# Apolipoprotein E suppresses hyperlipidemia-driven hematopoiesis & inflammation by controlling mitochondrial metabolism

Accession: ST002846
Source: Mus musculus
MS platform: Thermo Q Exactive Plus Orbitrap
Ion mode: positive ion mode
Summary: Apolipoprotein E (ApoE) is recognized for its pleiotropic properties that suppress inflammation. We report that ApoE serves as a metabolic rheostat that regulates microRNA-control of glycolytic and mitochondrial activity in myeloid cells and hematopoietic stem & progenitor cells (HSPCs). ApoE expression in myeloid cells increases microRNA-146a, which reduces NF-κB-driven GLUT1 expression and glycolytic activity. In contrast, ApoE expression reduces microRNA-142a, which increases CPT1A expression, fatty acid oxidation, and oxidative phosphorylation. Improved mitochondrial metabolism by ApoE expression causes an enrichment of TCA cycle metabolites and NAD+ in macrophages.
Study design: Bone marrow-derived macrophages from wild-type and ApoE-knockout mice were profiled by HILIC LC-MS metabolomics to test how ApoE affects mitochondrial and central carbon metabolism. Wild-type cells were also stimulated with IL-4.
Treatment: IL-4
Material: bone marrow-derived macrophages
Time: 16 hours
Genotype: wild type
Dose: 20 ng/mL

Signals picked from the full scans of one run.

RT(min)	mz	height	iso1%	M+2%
8.06	214.9426	1.4e5	-	-
8.06	283.1220	1.4e5	-	-
8.06	96.0555	1.3e5	-	-
8.06	410.1371	1.2e5	-	-
8.06	146.1175	1.1e5	-	-
8.06	346.3309	1.1e5	-	-
8.06	127.0863	1.0e5	-	-
8.06	150.1123	1.0e5	-	-
8.06	278.1054	9.3e4	-	-
8.06	126.0772	9.3e4	-	-
8.06	413.0536	8.9e4	-	-
8.06	154.0860	8.6e4	-	-
8.06	226.0475	8.0e4	-	-
8.06	155.0813	7.6e4	-	-
8.06	172.1331	7.4e4	-	-
8.06	88.1120	6.7e4	-	-
8.06	102.0912	6.7e4	-	-
8.09	187.0574	2.5e5	-	-
8.09	168.0629	2.4e5	-	-
8.09	238.9869	2.0e5	-	-
8.09	150.0633	1.9e5	-	-
8.09	281.0894	1.7e5	-	-
8.09	230.9162	1.6e5	-	-
8.09	240.0652	1.6e5	-	-
8.09	262.2011	1.5e5	-	-
8.09	276.1802	1.4e5	-	-
8.09	100.1119	1.3e5	-	-
8.09	141.0657	1.3e5	-	-
8.09	147.9835	1.3e5	-	-
8.09	189.8898	1.1e5	-	-
8.09	134.0809	9.7e4	-	-
8.09	779.9071	9.0e4	-	-
8.09	111.0553	8.9e4	-	-
8.09	344.2270	8.7e4	-	-
8.09	215.9831	8.5e4	-	-
8.09	217.1045	7.9e4	-	-
8.12	200.0228	1.4e6	-	-
8.12	119.0833	1.0e6	-	-
8.12	182.0317	5.2e5	-	-
8.12	118.0369	4.8e5	-	-
8.12	104.0527	4.4e5	-	-
8.12	158.1650	4.0e5	-	-
8.12	118.0781	3.8e5	-	-
8.12	118.1018	3.3e5	-	-
8.12	239.0694	3.0e5	-	-
8.12	213.9341	2.2e5	-	-
8.12	118.6855	2.1e5	-	-
8.12	265.1238	2.0e5	-	-
8.12	246.2061	1.9e5	-	-
8.12	232.0485	1.8e5	-	-
8.12	187.1262	1.8e5	-	-
8.12	197.9603	1.8e5	-	-
8.12	69.0448	1.7e5	-	-
8.12	203.0314	1.6e5	-	-
8.12	137.9481	1.3e5	-	-
8.12	444.1249	1.3e5	-	-
8.12	218.0334	1.1e5	-	-
8.12	184.0618	1.0e5	-	-
8.12	98.9748	8.7e4	-	-
8.12	232.1541	8.3e4	-	-
8.12	112.0616	8.1e4	-	-
8.12	117.0739	8.0e4	-	-
8.12	182.0253	7.1e4	-	-
8.12	166.9506	7.0e4	-	-
8.14	118.0799	8.8e5	-	-
8.14	225.0717	8.4e5	-	-
8.14	118.0930	5.0e5	-	-
8.14	184.0452	4.4e5	-	-
8.14	150.0519	2.9e5	-	-
8.14	150.0532	2.7e5	-	-
8.14	67.0417	2.3e5	-	-
8.14	129.1384	1.3e5	-	-
8.14	454.2206	1.3e5	-	-
8.14	91.0582	1.2e5	-	-
8.14	83.0578	9.8e4	-	-
8.14	151.0555	9.8e4	-	-
8.17	206.0772	1.1e6	-	-
8.17	171.1489	6.1e5	-	-
8.17	98.9186	5.3e5	-	-
8.17	102.0549	4.4e5	-	-
8.17	231.1449	4.3e5	-	-
8.17	200.9966	3.0e5	-	-
8.17	260.0439	1.8e5	-	-
8.17	118.2202	1.7e5	-	-
8.17	185.0210	1.6e5	-	-
8.17	424.1528	1.3e5	-	-
8.17	227.0692	1.1e5	-	-
8.17	183.0242	9.2e4	-	-
8.17	256.1753	8.6e4	-	-
8.17	96.0443	8.4e4	-	-
8.17	158.0123	8.4e4	-	-
8.20	178.0860	1.2e6	12	-
8.20	273.1208	8.5e5	-	-
8.20	123.0551	7.4e5	-	-
8.20	247.1662	7.2e5	16	-
8.20	80.9478	5.8e5	-	-
8.20	202.1800	3.5e5	-	-
8.20	206.0272	3.3e5	-	-
8.20	216.0540	1.8e5	-	-
8.20	242.0525	1.7e5	-	-
8.20	209.9958	1.7e5	-	-
8.20	120.0555	1.5e5	-	-
8.20	194.0219	1.5e5	-	-
8.20	181.0943	1.4e5	-	-
8.20	323.0394	1.4e5	-	-
8.20	165.0133	1.3e5	-	-
8.20	108.0681	1.2e5	-	-
8.20	201.0263	1.1e5	-	-
8.20	175.0009	1.1e5	-	-
8.20	84.0443	9.9e4	-	-
8.20	687.2119	9.1e4	-	-
8.20	134.0711	8.7e4	-	-
8.20	230.8099	8.1e4	-	-
8.23	118.1002	5.8e5	-	-
8.23	328.1384	5.6e5	16	-
8.23	130.0862	4.7e5	-	-
8.23	251.1964	4.2e5	-	-
8.23	121.9743	2.3e5	-	-
8.23	257.0804	2.3e5	-	-
8.23	82.9448	2.1e5	-	-
8.23	506.2765	1.2e5	-	-
8.23	298.0568	9.8e4	-	-
8.23	123.9714	9.1e4	-	-
8.25	134.1173	1.2e6	7	-
8.25	118.0387	6.4e5	-	-
8.25	118.0943	3.4e5	-	-
8.25	162.0758	1.8e5	-	-
8.25	117.4896	1.6e5	-	-
8.25	222.0709	1.1e5	-	-
8.25	96.0636	8.4e4	-	-
8.25	61.0398	7.5e4	-	-
8.25	109.0758	6.7e4	-	-
8.28	221.1857	1.3e6	-	-
8.28	202.1548	3.0e5	-	-
8.28	148.1137	2.1e5	-	-
8.28	262.9815	1.5e5	-	-
8.31	117.1136	1.1e5	-	-
8.31	261.1305	7.8e4	-	-
8.31	66.0339	7.0e4	-	-
8.34	104.9922	1.4e6	-	-
8.34	111.0916	1.1e5	-	-
8.36	222.0048	1.3e6	9	-
8.36	139.0501	7.5e5	-	-
8.36	258.1698	3.7e5	-	-
8.36	106.0456	2.2e5	-	-
8.36	182.0882	1.9e5	-	-
8.36	247.0037	1.8e5	-	-
8.36	199.1076	1.8e5	-	-
8.36	180.9782	1.7e5	-	-
8.36	135.0026	1.5e5	-	-
8.36	351.1572	1.0e5	-	-
8.36	83.0626	9.6e4	-	-
8.36	294.1725	8.5e4	-	-
8.36	157.0971	8.0e4	-	-
8.36	114.0549	6.8e4	-	-
8.39	140.0016	9.6e5	-	-
8.39	199.0010	9.2e5	-	-
8.39	183.0613	9.1e5	-	-
8.39	60.0446	7.3e5	-	-
8.39	199.0388	5.9e5	-	-
8.39	146.0187	5.7e5	-	-
8.39	166.0512	4.6e5	12	-
8.39	204.2314	4.0e5	-	-
8.39	85.0277	3.7e5	-	-
8.39	224.0877	3.4e5	-	-
8.39	199.9988	3.2e5	-	-
8.39	204.0884	3.2e5	-	-
8.39	186.9952	3.0e5	-	-
8.39	119.0490	2.8e5	-	-
8.39	226.0441	2.5e5	-	-
8.39	241.1033	2.5e5	-	-
8.39	124.0238	2.3e5	-	-
8.39	204.1415	2.3e5	-	-
8.39	321.2016	2.0e5	-	-
8.39	183.0778	1.6e5	-	-
8.39	60.0558	1.5e5	-	-
8.39	182.0918	1.5e5	-	-
8.39	263.0609	1.5e5	-	-
8.39	305.0978	1.5e5	-	-
8.39	280.0487	1.5e5	-	-
8.39	84.0573	1.1e5	-	-
8.39	320.0643	9.9e4	-	-
8.39	134.0811	8.7e4	-	-
8.39	225.1888	8.3e4	-	-
8.39	98.0713	8.1e4	-	-
8.39	208.1621	7.6e4	-	-
8.42	81.9877	9.7e5	-	-
8.42	123.0439	8.3e5	9	-
8.42	148.0967	4.9e5	-	-
8.42	158.1651	4.8e5	-	-
8.42	138.0548	3.6e5	-	-
8.42	147.0439	3.6e5	-	-
8.42	223.1074	3.2e5	-	-
8.42	279.0631	1.7e5	-	-
8.42	279.0383	1.5e5	-	-
8.42	139.0177	1.4e5	-	-
8.42	106.0861	1.4e5	-	-
8.42	226.0732	1.3e5	-	-
8.42	224.0944	1.3e5	-	-
8.42	145.0495	1.3e5	-	-
8.42	185.0587	1.2e5	-	-
8.42	121.0647	8.9e4	-	-
8.42	168.1229	8.6e4	-	-
8.45	204.1129	1.5e6	-	-
8.45	159.1127	1.1e6	-	-
8.45	162.0500	9.0e5	-	-
8.45	204.0153	3.3e5	-	-
8.45	182.0745	3.2e5	-	-
8.45	207.0780	1.2e5	-	-
8.48	229.1542	3.8e5	-	-
8.48	262.9774	3.0e5	-	-
8.48	211.2729	2.6e5	-	-
8.48	129.1384	2.5e5	-	-
8.48	295.0360	2.0e5	-	-
8.48	238.0323	1.9e5	-	-
8.48	170.8540	1.6e5	-	-
8.48	161.9927	1.4e5	-	-
8.48	246.7839	1.2e5	-	-
8.48	365.1562	1.1e5	-	-
8.48	147.1126	1.1e5	-	-
8.48	239.9768	1.1e5	-	-
8.48	182.1733	1.0e5	-	-
8.48	186.1234	9.8e4	-	-
8.48	121.9694	9.2e4	-	-
8.48	110.0711	8.8e4	-	-
8.48	234.0271	6.9e4	-	-
8.50	237.9786	1.2e6	-	-
8.50	202.9691	8.1e5	-	-
8.50	242.0187	8.0e5	-	-
8.50	281.0894	5.5e5	-	-
8.50	196.9522	4.1e5	-	-
8.50	150.9767	3.7e5	-	-
8.50	375.0980	2.3e5	-	-
8.50	251.9564	2.2e5	-	-
8.50	260.0270	2.0e5	-	-
8.50	402.0973	1.8e5	-	-
8.50	304.0608	1.7e5	-	-
8.50	331.0603	1.7e5	-	-
8.50	315.9508	1.7e5	-	-
8.50	210.0523	1.5e5	-	-
8.50	152.0220	1.4e5	-	-
8.53	397.1128	1.4e6	-	-
8.53	294.9289	1.4e6	-	-
8.53	278.9513	1.3e6	-	-
8.53	316.0108	1.2e6	-	-
8.53	267.9303	9.5e5	-	-
8.53	168.0436	8.9e5	-	-
8.53	276.0007	8.9e5	-	-
8.53	324.0814	8.8e5	-	-
8.53	373.9774	7.5e5	-	-
8.53	300.9458	6.2e5	-	-
8.53	188.8253	4.8e5	-	-
8.53	318.0077	4.6e5	-	-
8.53	205.9994	4.4e5	-	-
8.53	331.9249	4.2e5	-	-
8.53	194.8986	3.9e5	-	-
8.53	349.0321	3.2e5	-	-
8.53	267.1102	3.0e5	-	-
8.53	84.9112	2.9e5	-	-
8.53	398.9223	2.9e5	-	-
8.53	94.9295	2.5e5	-	-
8.53	368.8609	2.2e5	-	-
8.53	333.9224	2.0e5	-	-
8.53	296.9269	2.0e5	-	-
8.53	268.8311	1.9e5	-	-
8.53	248.9535	1.7e5	-	-
8.53	196.8958	1.5e5	-	-
8.53	180.9871	1.5e5	-	-
8.53	349.9331	1.4e5	-	-
8.53	352.8854	7.6e4	-	-
8.56	292.8753	1.3e6	-	-
8.56	438.0322	8.5e5	-	-
8.56	294.8728	6.8e5	-	-
8.56	186.8280	6.2e5	-	-
8.56	176.8751	4.6e5	-	-
8.56	269.9276	4.4e5	-	-
8.56	390.8519	4.2e5	-	-
8.56	280.9493	2.8e5	-	-
8.56	471.9543	2.8e5	-	-
8.56	178.8732	1.4e5	-	-
8.56	197.9942	1.0e5	-	-
8.59	355.9692	6.8e5	34	-
8.59	453.9462	3.9e5	-	-
8.59	154.9329	3.5e5	-	-
8.59	138.9321	3.2e5	-	-
8.59	367.9041	2.8e5	-	-
8.59	392.8498	2.5e5	-	-
8.59	474.9053	2.3e5	-	-
8.61	487.9283	1.1e6	-	-
8.61	284.8049	1.0e6	-	-
8.61	286.8021	8.5e5	-	-
8.61	585.9049	7.9e5	-	-
8.61	392.9057	7.8e5	-	-
8.61	702.7530	6.4e5	-	-
8.61	348.8884	5.8e5	-	-
8.61	683.8804	5.4e5	-	-
8.61	606.7751	5.1e5	-	-
8.61	587.9030	5.1e5	-	-
8.61	514.8717	5.0e5	-	-
8.61	489.9267	4.9e5	-	-
8.61	460.8809	4.5e5	-	-
8.61	136.9211	4.4e5	-	-
8.61	490.8826	4.2e5	-	-
8.61	136.9298	4.1e5	-	-
8.61	250.9116	4.0e5	-	-
8.61	77.9263	4.0e5	-	-
8.61	612.8472	3.8e5	-	-
8.61	382.7816	3.6e5	-	-
8.61	482.7555	3.5e5	-	-
8.61	488.8291	3.1e5	-	-
8.61	446.8651	2.9e5	-	-
8.61	558.8568	2.8e5	-	-
8.61	480.7586	2.6e5	-	-
8.61	578.7347	2.1e5	-	-
8.61	237.8916	2.0e5	-	-
8.61	580.7325	1.9e5	-	-
8.61	194.9455	1.8e5	-	-
8.61	563.8575	1.7e5	-	-
8.61	377.9304	1.6e5	-	-
8.61	338.8595	1.5e5	-	-
8.61	544.8422	1.5e5	-	-
8.61	588.8026	1.4e5	-	-
8.61	86.9085	1.4e5	-	-
8.61	370.0656	1.3e5	-	-
8.64	512.8736	1.4e6	-	-
8.64	234.9072	1.4e6	-	-
8.64	822.7768	1.3e6	16	62
8.64	602.7797	1.3e6	16	90
8.64	434.8664	1.1e6	-	-
8.64	362.9041	1.1e6	-	-
8.64	318.8780	1.0e6	-	-
8.64	234.9284	9.3e5	-	-
8.64	122.9244	8.5e5	-	-
8.64	630.8198	8.4e5	-	-
8.64	410.8212	7.9e5	-	-
8.64	136.9999	7.2e5	-	-
8.64	700.7553	6.9e5	-	-
8.64	610.8497	6.7e5	-	-
8.64	214.8676	5.8e5	-	-
8.64	508.7984	5.6e5	-	-
8.64	800.7287	5.4e5	-	-
8.64	165.9666	5.2e5	-	-
8.64	139.9145	4.9e5	-	-
8.64	798.7320	4.6e5	-	-
8.64	708.8258	3.9e5	-	-
8.64	384.7789	3.7e5	-	-
8.64	164.9349	3.4e5	-	-
8.64	320.8762	3.1e5	-	-
8.64	235.0524	3.0e5	-	-
8.64	416.8549	2.6e5	-	-
8.64	80.0163	2.5e5	-	-
8.64	704.7501	2.2e5	-	-
8.64	514.8319	2.1e5	-	-
8.64	806.8018	2.1e5	-	-
8.64	586.8054	2.0e5	-	-
8.64	386.7767	1.8e5	-	-
8.64	314.8425	1.8e5	-	-
8.64	240.8830	1.8e5	-	-
8.64	222.8994	1.7e5	-	-
8.67	532.8442	1.0e6	-	-
8.67	220.9014	8.0e5	-	-
8.67	266.9253	4.6e5	-	-
8.67	728.7963	4.1e5	-	-
8.67	138.9327	4.0e5	-	-
8.67	121.0162	3.7e5	-	-
8.67	288.7998	3.5e5	-	-
8.67	112.8915	3.2e5	-	-
8.67	236.9026	2.8e5	-	-
8.67	889.7668	2.5e5	-	-
8.67	710.8239	2.1e5	-	-
8.67	334.8714	2.1e5	-	-
8.67	83.2221	1.8e5	-	-
8.67	210.0119	1.8e5	-	-
8.67	394.9035	1.8e5	-	-
8.67	123.9198	1.8e5	-	-
8.67	190.8229	1.2e5	-	-
8.67	138.8762	1.2e5	-	-
8.70	136.9444	1.3e6	-	-
8.70	569.7962	8.2e5	-	-
8.70	136.9329	7.8e5	-	-
8.70	376.9284	7.0e5	-	-
8.70	208.0134	6.9e5	-	-
8.70	791.7913	6.7e5	-	-
8.70	136.8812	6.2e5	-	-
8.70	332.9144	6.0e5	-	-
8.70	887.7692	5.7e5	-	-
8.70	234.9010	4.7e5	-	-
8.70	667.7723	4.6e5	-	-
8.70	136.9593	4.3e5	-	-
8.70	767.7456	3.5e5	-	-
8.70	826.7735	3.4e5	-	-
8.70	136.9503	2.9e5	-	-
8.70	137.6893	2.7e5	-	-
8.70	234.9362	2.5e5	-	-
8.70	136.9275	2.4e5	-	-
8.70	136.9259	2.4e5	-	-
8.70	378.9259	2.3e5	-	-
8.70	734.7623	2.1e5	-	-
8.70	192.9662	2.0e5	-	-
8.70	863.7243	1.7e5	-	-
